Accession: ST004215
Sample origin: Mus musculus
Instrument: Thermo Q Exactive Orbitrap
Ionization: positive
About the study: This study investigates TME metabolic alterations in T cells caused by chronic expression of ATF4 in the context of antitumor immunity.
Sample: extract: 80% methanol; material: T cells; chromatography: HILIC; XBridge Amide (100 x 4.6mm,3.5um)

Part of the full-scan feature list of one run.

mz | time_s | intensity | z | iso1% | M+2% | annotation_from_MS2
83.0603 | 918 | 3.5e6 | - | - | - |
86.0964 | 918 | 2.2e6 | - | - | - |
122.0811 | 918 | 1.8e6 | - | - | - |
132.1046 | 918 | 9.1e5 | 1 | 3 | - |
116.0706 | 918 | 8.0e5 | - | - | - |
83.0603 | 926 | 3.3e6 | - | - | - |
64.0159 | 928 | 1.2e6 | - | - | - |
125.0709 | 931 | 1.1e6 | - | - | - |
116.0706 | 937 | 7.7e5 | - | - | - |
86.0964 | 938 | 2.3e6 | - | - | - |
74.0600 | 938 | 7.3e5 | - | - | - |
60.0446 | 943 | 6.1e5 | - | - | - |
125.0709 | 945 | 1.1e6 | - | - | - |
79.9897 | 945 | 9.9e5 | - | - | - |
83.0603 | 948 | 3.5e6 | - | - | - |
116.0706 | 948 | 7.5e5 | 1 | 8 | 2 |
74.0600 | 957 | 7.8e5 | - | - | - |
157.1698 | 959 | 3.2e7 | 1 | 10 | - |
122.0812 | 960 | 1.8e6 | - | - | - |
118.0862 | 965 | 1.3e7 | - | - | - | C5H12NO2+
79.9897 | 965 | 1.0e6 | - | - | - |
74.0964 | 965 | 8.1e5 | - | - | - |
79.9897 | 972 | 1.0e6 | - | - | - |
74.0964 | 972 | 7.7e5 | - | - | - |
166.0861 | 976 | 5.5e6 | 1 | 10 | - | C9H11NO2 [M+H]+
150.0582 | 976 | 1.6e6 | - | - | - | Methionine, C5H11NO2S [M+H]+
74.0600 | 977 | 7.9e5 | - | - | - |
132.1018 | 979 | 5.3e7 | - | - | - | C6H14NO2+
86.0964 | 979 | 2.4e6 | 1 | 6 | - |
122.0812 | 979 | 1.8e6 | - | - | - |
123.0553 | 979 | 1.1e6 | - | - | - | C6H6N2O [M+H]+
116.0706 | 982 | 7.4e5 | - | - | - | C5H10NO2+
64.0160 | 989 | 8.2e5 | - | - | - |
79.9897 | 996 | 9.1e5 | - | - | - |
122.0812 | 1004 | 1.7e6 | - | - | - |
79.9897 | 1004 | 9.7e5 | - | - | - |
116.0707 | 1004 | 7.8e5 | - | - | - | C5H10NO2+
123.0552 | 1006 | 1.2e6 | - | - | - | C6H6N2O [M+H]+
74.0964 | 1008 | 7.2e5 | - | - | - |
64.0160 | 1013 | 8.0e5 | - | - | - |
